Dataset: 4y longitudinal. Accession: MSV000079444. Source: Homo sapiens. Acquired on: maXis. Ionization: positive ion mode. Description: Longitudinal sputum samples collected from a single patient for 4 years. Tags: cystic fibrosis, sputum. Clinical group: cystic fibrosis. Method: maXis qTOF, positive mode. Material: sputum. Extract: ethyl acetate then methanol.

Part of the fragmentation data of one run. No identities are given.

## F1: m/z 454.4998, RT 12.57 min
strong (>30%): 454.5022
medium (5-30%): 123.0442 162.9458 171.0068 184.2050 198.2215 226.2562 226.9469 230.2448 254.2969 255.2953 256.2945 258.2833 268.3035 280.3041 282.3203 283.3177 286.3069 317.1826 321.1969 419.2083 434.5078 436.4920 437.1212 437.3459 437.4802 437.7872
weak (<5%): 413.7133

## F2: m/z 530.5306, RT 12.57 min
strong (>30%): 530.5310
medium (5-30%): 129.9854 158.9644 188.1097 216.9203 219.0212 226.9516 227.9614 237.1203 240.9264 247.1349 257.9348 265.9647 279.0859 294.9482 321.1684 329.0810 329.2399 366.8945 393.0970 397.2312 400.4547 440.1556 447.3202 487.3356 488.4897 489.4864 498.2968
weak (<5%): 135.0044 393.1917 522.7939 525.4000 528.5295 528.5616

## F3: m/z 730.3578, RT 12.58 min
strong (>30%): 226.9489 730.3596
medium (5-30%): 145.9641 145.9930 147.0023 158.9647 184.9648 197.0715 216.9262 217.9328 222.1811 223.1076 262.1100 265.9582 291.2378 294.9482 298.9126 301.2121 308.9079 328.8969 336.9218 339.2857 340.2800 362.9196 420.3705 459.0259 530.5034 530.5511 570.8698 591.4951 592.4796 614.8099 618.1702 661.5900 685.4633 686.4498

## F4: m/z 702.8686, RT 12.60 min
strong (>30%): 226.9539 362.9324
medium (5-30%): 158.9658 228.9524 294.9416 295.9557 430.9137
weak (<5%): 109.1110 339.2919 363.9380 699.9551

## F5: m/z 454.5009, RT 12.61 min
strong (>30%): 454.5020
medium (5-30%): 137.0214 143.0073 158.9633 182.0236 184.9946 198.2196 199.2315 202.2147 226.2517 230.2464 230.9369 253.2164 254.2914 258.2800 259.2886 282.3169 283.1201 321.1827 351.0956 352.3497 352.3983 371.1803 380.4319 384.2065 385.1746 396.2006 413.2640 416.1943 436.4843 437.5015 438.4954 452.2374
weak (<5%): 286.3103 375.3753 452.4856

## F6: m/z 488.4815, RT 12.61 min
strong (>30%): 118.9724 135.0090 149.0192 150.1315 150.9789 158.9673 193.0800 200.9488 215.0806 216.9203 226.9504 230.9308 251.0801 264.1599 329.1532 359.2646

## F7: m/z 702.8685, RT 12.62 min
strong (>30%): 226.9529
medium (5-30%): 158.9646 227.9561 294.9405 362.9292 430.9189 498.9145
weak (<5%): 359.9099

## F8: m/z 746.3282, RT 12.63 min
strong (>30%): 183.0920 184.0754 200.9519 226.9540 270.9801 336.9344 404.9178 430.9218
medium (5-30%): 120.9713 146.0026 158.9632 164.0061 186.0735 201.1632 216.9262 227.9584 228.9557 243.1588 268.9664 271.9883 308.3100 336.9912 350.8905 360.3103 362.9368 363.2402 405.9415 412.8636 472.9066 537.5815 605.5576 609.8655 625.5301 707.5143 709.3835 744.5970

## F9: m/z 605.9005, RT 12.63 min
strong (>30%): 129.9900 200.9519 226.9515 265.9645
medium (5-30%): 90.9752 158.9620 160.0114 201.9544 216.9233 221.9883 233.1651 266.0199 267.9678 268.0232 278.1558 282.3270 284.2933 311.9375 335.0103 336.0055 336.9356 353.1160 362.9236 375.9384 394.2816 394.9063 422.8673 454.5258 508.5581 520.5802 530.8518 602.4938 603.4294 603.5125 603.6053 604.3243

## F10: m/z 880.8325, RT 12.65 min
strong (>30%): 226.9531 362.9318 371.3145 430.9249 472.9014 608.8715 614.3511 624.8599 676.8705 765.7928 810.6089
medium (5-30%): 129.9854 200.9516 268.9461 305.1382 311.9937 334.9557 446.9836 455.0902 461.1903 469.9461 472.9926 473.9064 474.9430 474.9771 537.9322 542.0019 605.9122 608.9860 676.8831 738.7954 741.8959 744.8973 746.8884 805.3043 811.5798

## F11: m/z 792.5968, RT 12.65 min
strong (>30%): 158.9678 226.9520 401.9296 430.9279 735.5293 790.5385 792.6071
medium (5-30%): 135.0021 146.9836 172.1042 183.0960 184.0867 186.0844 200.9488 207.0115 243.8513 270.9669 275.1534 294.9352 319.9320 334.9630 336.9245 362.9270 403.9710 404.9023 465.2552 530.5629 542.9058 543.9496 587.5488 591.5934 609.8950 728.5424 732.3398 733.5200 734.5106

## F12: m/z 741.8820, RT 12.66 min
strong (>30%): 184.0741 226.9549 336.9290 401.9366
medium (5-30%): 130.0104 150.1274 158.9650 181.0877 183.0873 200.9532 233.1105 234.1326 235.1325 265.9637 266.9837 294.9448 295.2935 330.9357 333.9548 337.0789 349.2001 359.2005 362.9279 369.1624 381.2972 404.9156 420.8848 432.9328 466.2345 468.9974 471.3623 504.1783 534.8440 670.6030 671.6046 683.5109

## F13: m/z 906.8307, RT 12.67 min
strong (>30%): 226.9520 362.9286 430.9181 498.9059
medium (5-30%): 208.9316 227.9554 230.9338 242.9261 265.9615 283.0129 294.9351 338.9670 354.9021 363.9356 364.9415 397.2233 431.9330 432.9263 448.3858 473.1398 499.9116 537.9138 566.8934 567.8947 569.9017 630.2128 634.8885 647.3091 703.8671 705.1035 708.8341 711.4965 766.5586 770.8546 838.8494 881.6975

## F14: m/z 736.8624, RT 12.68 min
strong (>30%): 226.9524 362.9355 395.1634 430.9189 498.9040
medium (5-30%): 158.9664 179.0713 184.0761 198.9535 218.9270 227.0549 227.9524 259.9139 262.9484 265.9618 310.9260 328.8788 330.0999 336.9291 373.8768 381.2936 397.9178 400.2356 401.9455 420.8766 428.8512 465.2252 488.8658 496.5568 530.5355 544.8644 553.9094 566.8987 609.8851 670.6262 732.8408

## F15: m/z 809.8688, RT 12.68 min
strong (>30%): 150.1282 226.9519 265.9638 472.9131
medium (5-30%): 135.1028 151.1345 158.9639 164.0138 184.0788 197.9778 200.9513 227.9524 264.9887 266.9653 294.9298 305.1660 336.9324 362.9260 364.9301 379.0628 401.9435 401.9854 404.9154 405.9094 430.9196 431.9189 434.8937 446.9331 447.9139 460.2035 469.9233 470.9087 540.8951 606.5525 742.5726 778.8677

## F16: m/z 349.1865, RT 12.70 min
strong (>30%): 349.1846
medium (5-30%): 129.9945 221.1174 307.1405 317.2004 347.1613
weak (<5%): 320.1634

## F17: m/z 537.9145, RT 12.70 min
strong (>30%): 158.9637 200.9535 265.9633 469.3250
medium (5-30%): 129.9873 159.9686 165.0937 169.0553 197.9812 221.9705 226.9561 230.9338 232.9616 242.2813 254.2810 255.2982 282.3120 283.3203 284.2933 298.9146 303.1217 339.1429 352.1518 375.9539 393.9656 404.8475 405.9054 426.0245 436.4973 473.2221 476.4052 476.7354 483.2714 493.5722 535.3458 536.3514

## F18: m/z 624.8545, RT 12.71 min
strong (>30%): 158.9647 216.9271 226.9516 434.8875 488.3291 622.6067
medium (5-30%): 129.9877 134.0741 137.0563 140.9608 177.0874 254.2854 255.2842 265.9615 269.0799 270.3285 270.9716 270.9909 271.9867 282.3176 283.9948 286.8965 295.9368 297.9225 320.1029 337.9308 338.3334 366.9211 377.9129 455.2303 502.8831 520.5692 521.5808 608.2888 621.4227 622.0341

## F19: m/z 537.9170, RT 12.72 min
strong (>30%): 129.9883 158.9638 197.9769 200.9541 226.9522 254.2860 265.9625
medium (5-30%): 160.8761 162.9400 178.1378 230.9356 242.2844 248.9434 263.9886 266.9848 268.2983 268.9428 282.2802 282.3198 283.3311 284.2933 296.2074 337.0935 342.9100 366.9135 399.2329 466.8621 469.2819 480.8201 484.2782 492.5425 521.5933 535.3477 536.3317 536.4100

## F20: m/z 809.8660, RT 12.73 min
strong (>30%): 150.1275 226.9530 265.9604 336.9312 401.9414 404.9131
medium (5-30%): 146.9782 151.1329 158.9646 197.9778 200.9564 227.9554 242.9360 263.9465 270.9850 320.1385 337.2653 355.9339 362.9295 405.9294 415.1191 420.3134 430.9133 444.9578 466.2345 469.9336 472.9072 499.9066 512.9390 538.5232 606.5623 627.5353 670.5958 689.6940 744.4591 763.8005

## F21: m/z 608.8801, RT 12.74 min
strong (>30%): 200.9532
medium (5-30%): 106.9514 107.9706 129.9831 135.0034 145.9593 158.9636 201.9527 202.9880 203.0759 211.0687 226.9552 235.0928 251.1337 265.9669 268.9395 268.9689 270.9770 279.0461 280.2775 281.1378 282.3170 291.0884 323.1474 330.9031 336.9356 337.9397 379.9288 383.2085 399.8853 404.9196 407.0730 466.2388 511.7722 606.3956 607.3468

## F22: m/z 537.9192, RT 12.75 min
strong (>30%): 129.9875 158.9641 200.9534 226.9543 265.9680 282.3170
medium (5-30%): 122.0375 128.9550 130.9948 150.1267 197.9778 216.9203 219.0949 240.2596 242.2906 249.1193 254.2855 255.2887 268.3068 268.9363 283.3197 284.3403 284.9044 291.8733 293.2076 310.9225 322.1393 336.9291 425.2074 432.2830 478.8452 492.5602 493.2804

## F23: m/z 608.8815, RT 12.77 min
strong (>30%): 158.9659 200.9544
medium (5-30%): 90.9866 123.0399 130.9902 135.0021 146.9661 197.9694 202.9909 211.1091 226.9560 227.9494 242.9416 253.0993 265.9688 268.9363 270.9846 336.0894 336.9263 338.9340 363.9195 370.8621 378.9272 397.1876 404.9116 438.1829 439.2292 456.8539 519.3005 520.5814 576.8881 577.8397 606.4006 606.4515 606.6946 607.3771

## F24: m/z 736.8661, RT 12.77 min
strong (>30%): 158.9641 226.9524 362.9266 394.8838 396.0303 430.9240 498.9107 566.8857
medium (5-30%): 134.9998 150.1218 200.9488 266.9653 281.9325 294.9433 306.9417 327.9231 381.2855 382.3130 406.9511 427.3112 431.9354 464.8732 469.9116 472.9018 493.1257 579.8604 634.8690 634.9165 637.8851 641.1464 644.8253 702.8701 733.5737 733.7839 734.5744 735.2241

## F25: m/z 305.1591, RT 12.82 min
strong (>30%): 91.0549 212.1804 212.2394 213.2457 288.1654 303.1390 305.1590

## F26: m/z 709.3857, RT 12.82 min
strong (>30%): 200.9619 226.9506 239.9654 381.1503 478.8626 644.5305 663.4567 709.3773
medium (5-30%): 120.9669 129.9854 143.0454 158.9669 242.9283 310.9330 336.9304 367.0736 371.0883 371.1649 381.3329 390.8550 391.2092 430.9210 435.1884 437.1919 440.9535 441.0830 495.2538 514.8835 521.5887 615.7825 625.8288 643.5350 689.5162 706.8433 707.4413 707.5630

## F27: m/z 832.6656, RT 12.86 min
strong (>30%): 145.1334 150.1242 151.1281 226.8660 226.9521 362.9217 363.2933 367.1118 542.9290 707.4821 766.5761 832.6670
medium (5-30%): 158.9647 164.0138 173.1030 200.9488 267.1280 270.9702 286.9505 311.0909 336.9178 352.8947 437.1753 488.8658 556.8595 580.9824 611.8970 651.8438 660.8633 693.6307 694.5828 731.4838 763.8830 788.8918 830.4776 830.6958

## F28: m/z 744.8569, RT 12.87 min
strong (>30%): 200.9511 226.9514 270.9785 336.9311 362.9292 401.9397 404.9158 406.9532 469.9277 472.9044 474.9455 540.8890 605.5582 709.3819 709.3912
medium (5-30%): 184.0754 217.0112 242.9323 265.9680 268.9428 430.9256 432.9287 470.9296 474.9771 476.9527 482.2263 537.9022 538.0015 540.9335 605.8812 606.5521 679.4360 684.5449 695.2138 697.6140 742.5575

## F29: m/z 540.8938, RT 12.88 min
strong (>30%): 200.9537
medium (5-30%): 129.9885 135.0066 158.9638 176.1432 197.9812 226.9523 228.9180 228.9571 230.9187 243.9415 265.9680 268.9657 269.0407 270.9833 271.1143 282.3370 283.3210 296.1628 301.7684 321.1827 336.9255 339.0146 339.1942 366.8932 384.8622 395.2584 441.2251 463.0042 474.8036 479.5510 492.5867 493.5545 538.5952 539.2670 539.3687

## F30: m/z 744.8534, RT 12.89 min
strong (>30%): 184.0737 226.9511 265.9613 267.9971 336.9303 362.9224 401.9385 404.9158 430.9162 469.9269 472.9012 474.9232 498.9035 540.9041 566.8983 605.5504 606.5608 709.3808 742.5867
medium (5-30%): 135.0067 150.1267 158.9641 185.0839 200.9491 232.0300 268.9591 333.9460 356.0766 379.9235 381.2849 473.4256 515.9136 562.8351 567.9128 608.9189 683.4987

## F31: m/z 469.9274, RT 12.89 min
strong (>30%): 129.9855 226.9512
medium (5-30%): 130.9880 135.0044 158.9633 197.9809 200.9473 200.9637 221.9735 235.1264 239.9605 249.1224 259.1124 265.9615 295.1089 301.0739 369.0820 371.2186 385.2292 400.2038 412.3785 467.5375

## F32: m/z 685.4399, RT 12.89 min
strong (>30%): 129.9864 150.1437 226.9516 294.9401 336.9218 618.5266 682.4197 683.4242 685.4407
medium (5-30%): 117.0719 164.0036 200.9657 244.9715 265.9604 327.1451 339.2895 347.0167 355.0715 369.2044 379.1093 385.1433 401.9376 405.9134 434.8813 474.9424 498.9189 529.0330 542.8455 617.5135 618.5661 627.4031 640.8541 664.4444 681.4243 683.3631 683.6444

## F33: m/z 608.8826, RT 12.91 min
strong (>30%): 200.9521 226.9518
medium (5-30%): 129.9876 130.9971 135.0029 149.0483 193.0827 228.9511 242.9230 249.1507 263.2453 265.9659 266.9588 267.0662 267.9646 268.9406 270.9813 293.1770 336.9378 339.1685 356.0916 362.9305 378.8885 379.9196 400.8809 404.9036 405.9254 407.0690 421.8407 494.8464 576.3911 605.3963 606.6358 606.6750 606.9083 607.3566

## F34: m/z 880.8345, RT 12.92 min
strong (>30%): 226.9539 362.9243 472.9088
medium (5-30%): 135.0044 158.9588 175.9584 185.0785 200.9471 227.9524 265.9607 266.9686 294.9295 304.9887 327.1703 333.9402 336.9249 352.9028 381.2980 401.9448 404.9135 406.9518 430.9259 441.9319 443.9298 459.4268 469.9358 470.9403 474.9506 481.9161 498.9133 537.9343 566.8698 769.4045 809.3758 810.6147 811.5894

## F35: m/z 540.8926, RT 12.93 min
strong (>30%): 200.9529
medium (5-30%): 129.9893 132.9932 135.0088 158.9633 197.9890 198.9704 201.9572 203.0050 221.9824 226.9554 230.9338 235.1294 245.8881 245.9817 254.2975 256.2595 265.9608 266.9946 267.9678 268.9395 271.0947 298.9126 324.2216 337.1630 337.9455 391.0990 397.1678 443.8502 466.8535 475.2374 482.5236 538.4816 538.5974 539.0961 539.2966

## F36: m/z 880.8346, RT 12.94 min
strong (>30%): 106.9494 129.9831 135.0067 144.9872 150.1267 184.0743 200.9542 226.9524 227.9657 228.9554 242.9245 255.0979 265.9649 268.9657 294.9516 327.0479 336.9320 362.9324 401.9335 404.9154 409.1637 469.9348 472.9088 498.9074 540.9028 540.9599 544.9899 574.5482 605.8860 605.9302 608.8802 610.9079 742.5940 776.8362 810.6206
medium (5-30%): 270.9800

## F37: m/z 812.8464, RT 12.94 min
strong (>30%): 150.1285
medium (5-30%): 120.9669 129.9849 151.1281 151.9194 158.9645 184.0646 200.9552 210.9906 226.9544 294.9426 333.9730 336.9344 362.9290 363.2933 363.9226 404.9167 408.9745 469.9226 470.9217 472.9091 474.9520 485.9264 498.8745 498.9634 537.9036 540.8882 610.9253 634.8878 675.9388 676.8780 689.2863 770.8128 792.6824 809.6117 810.6044

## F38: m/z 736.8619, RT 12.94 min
strong (>30%): 129.9831 135.0044 226.9530 265.9712 294.9414 362.9308 430.9120 431.9313 448.0866 462.8801 465.9208 498.8974 619.8537
medium (5-30%): 158.9819 160.8483 227.9614 231.1032 242.9230 336.9457 349.2856 361.2809 381.3036 394.8786 405.9294 406.9566 463.8825 464.8346 531.8886 566.8691 600.8118 666.8372 669.5380 670.4138 696.8572 716.9589 734.5821

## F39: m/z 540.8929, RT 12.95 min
strong (>30%): 134.9995 200.9536
medium (5-30%): 90.9752 129.9967 130.0240 150.0730 150.1340 158.9739 197.9757 202.9568 226.9497 239.9666 240.0930 242.9416 244.9403 244.9715 247.1286 254.2785 263.1323 265.1831 265.9680 266.9653 267.2809 270.9734 282.3170 336.9364 340.1809 345.2357 429.2593 466.8621 492.5569 493.5590 511.1376 537.5861 538.6050 539.3270

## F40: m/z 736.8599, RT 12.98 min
strong (>30%): 158.9618 226.9508
medium (5-30%): 174.9355 184.0673 186.0789 197.9778 217.9416 265.9583 266.1790 294.9414 333.9584 343.1828 360.3178 361.2705 378.2921 381.2941 382.3091 395.3138 397.2154 404.9196 430.9011 430.9320 431.9171 461.9001 464.9161 476.8875 566.8956 598.8426 601.2070 634.8746 638.8606 669.5502 681.8088 702.8372 702.8706 703.8833
